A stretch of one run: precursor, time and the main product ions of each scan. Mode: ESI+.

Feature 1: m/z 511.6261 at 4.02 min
102.060 (73), 103.117 (39), 124.109 (44), 131.072 (42), 133.087 (100), 144.079 (40), 146.092 (43), 174.073 (43), 177.110 (63), 190.891 (44), 201.098 (51), 221.137 (49), 248.093 (49), 249.112 (49), 306.983 (35), 347.163 (40), 348.095 (62), 353.093 (35), 375.201 (39), 395.213 (45), 397.246 (44), 421.688 (50), 427.161 (44), 439.141 (35), 479.251 (57), 493.682 (46), 499.435 (41), 509.270 (42)

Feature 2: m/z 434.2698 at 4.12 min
120.084 (11), 126.053 (5), 167.119 (6), 169.133 (15), 181.131 (7), 195.111 (22), 197.130 (80), 198.124 (12), 217.132 (7), 219.142 (6), 223.183 (7), 241.162 (5), 245.128 (5), 293.171 (5), 294.180 (16), 296.194 (100), 297.174 (7), 297.201 (19), 327.235 (5), 328.683 (7), 342.183 (11), 365.261 (10), 367.269 (5), 368.270 (15), 393.251 (22), 395.263 (94), 396.262 (16), 397.269 (10)

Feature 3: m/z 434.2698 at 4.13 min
120.083 (9), 167.122 (10), 169.132 (38), 170.133 (6), 177.112 (5), 179.121 (5), 184.137 (15), 195.112 (6), 197.131 (63), 217.135 (8), 245.123 (7), 257.105 (5), 263.140 (5), 268.201 (6), 279.168 (14), 294.178 (17), 295.187 (8), 296.195 (76), 297.203 (17), 314.186 (6), 342.181 (6), 365.257 (13), 367.263 (21), 368.277 (8), 393.248 (21), 394.237 (5), 395.263 (100), 396.268 (23)

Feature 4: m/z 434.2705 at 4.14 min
102.066 (7), 120.080 (7), 124.088 (6), 126.055 (6), 132.099 (6), 166.048 (5), 167.121 (6), 169.133 (23), 195.111 (13), 197.127 (67), 198.132 (10), 217.137 (12), 247.915 (6), 279.168 (9), 294.180 (14), 296.157 (9), 296.197 (91), 297.208 (7), 342.180 (13), 349.273 (5), 367.263 (12), 368.279 (6), 375.152 (5), 376.218 (8), 393.253 (24), 395.264 (100), 396.267 (17), 397.276 (8)

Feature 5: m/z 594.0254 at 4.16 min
118.094 (14), 124.080 (19), 133.084 (100), 144.079 (20), 146.091 (24), 157.086 (17), 158.107 (22), 177.109 (77), 185.937 (15), 210.121 (24), 221.116 (17), 223.158 (22), 242.093 (16), 243.147 (14), 250.988 (13), 251.186 (18), 261.119 (16), 277.179 (13), 328.964 (18), 411.022 (17), 449.129 (27), 451.004 (21), 461.885 (14), 508.287 (13), 519.150 (13), 537.897 (15), 568.295 (14), 592.279 (18)

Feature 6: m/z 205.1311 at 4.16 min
97.008 (9), 109.002 (14), 120.944 (14), 124.991 (13), 129.056 (14), 155.078 (17), 156.077 (5), 169.052 (11), 171.085 (21), 183.964 (10), 185.035 (13), 185.056 (17), 186.049 (100), 187.042 (12)

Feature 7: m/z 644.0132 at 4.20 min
133.086 (100), 144.078 (54), 178.118 (27), 187.004 (19), 187.091 (24), 188.101 (33), 204.076 (27), 229.138 (17), 251.166 (16), 304.125 (19), 310.172 (18), 368.118 (17), 395.046 (18), 400.981 (16), 450.450 (27), 455.998 (21), 485.287 (17), 496.252 (21), 499.972 (21), 529.515 (20), 567.296 (17), 569.311 (20), 577.947 (16), 602.030 (99), 603.016 (31), 639.968 (23), 641.038 (20), 644.013 (70)

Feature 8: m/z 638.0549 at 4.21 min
102.066 (21), 124.082 (15), 131.056 (19), 133.083 (26), 134.091 (11), 159.105 (13), 175.085 (18), 177.110 (21), 178.100 (12), 199.122 (20), 206.974 (20), 209.089 (14), 255.161 (13), 277.163 (14), 287.184 (18), 323.230 (12), 393.961 (13), 415.254 (12), 419.219 (14), 424.936 (14), 481.688 (14), 513.230 (18), 517.996 (26), 547.343 (15), 563.318 (13), 591.284 (15), 602.026 (100), 603.039 (11)

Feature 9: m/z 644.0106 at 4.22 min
115.122 (15), 128.060 (21), 133.083 (13), 165.061 (15), 231.171 (16), 251.014 (14), 273.008 (16), 290.976 (19), 310.979 (21), 316.990 (20), 333.944 (12), 357.052 (12), 373.963 (13), 397.058 (14), 437.980 (13), 440.885 (13), 465.015 (12), 505.301 (15), 510.963 (14), 533.274 (20), 581.981 (12), 583.027 (12), 594.166 (14), 596.354 (13), 602.029 (78), 603.005 (13), 637.992 (12), 644.013 (100)

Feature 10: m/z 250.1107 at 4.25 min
110.975 (10), 134.047 (34), 154.802 (9), 165.975 (8), 167.997 (9), 181.976 (4), 182.051 (100), 183.915 (9), 194.052 (21), 235.116 (6)

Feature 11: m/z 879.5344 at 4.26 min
153.131 (2), 167.119 (2), 195.109 (2), 197.129 (2), 209.127 (10), 210.136 (3), 308.197 (15), 309.197 (3), 310.217 (2), 360.191 (5), 376.221 (7), 377.232 (3), 379.267 (4), 407.262 (9), 456.270 (2), 473.274 (100), 474.275 (21), 475.285 (7), 572.336 (5), 573.371 (2), 879.532 (8)

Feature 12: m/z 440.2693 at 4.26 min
120.079 (18), 133.110 (16), 153.138 (31), 167.109 (17), 172.058 (13), 174.070 (17), 181.133 (45), 182.130 (14), 188.102 (15), 190.141 (16), 209.132 (100), 210.130 (28), 211.127 (14), 216.120 (26), 247.149 (19), 247.886 (16), 256.114 (13), 306.946 (14), 308.193 (75), 359.245 (15), 377.190 (15), 379.276 (12), 396.964 (13), 403.196 (19), 407.260 (70), 408.267 (53), 409.255 (13), 419.237 (16)

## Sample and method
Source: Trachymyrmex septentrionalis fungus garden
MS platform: maXis
Material: fungus garden
Method: C18 UHPLC, maXis Q-TOF ESI
Extract: DCM:MeOH 2:1
Project: 20180213 NSF FGA metadata MassIVE
Accession: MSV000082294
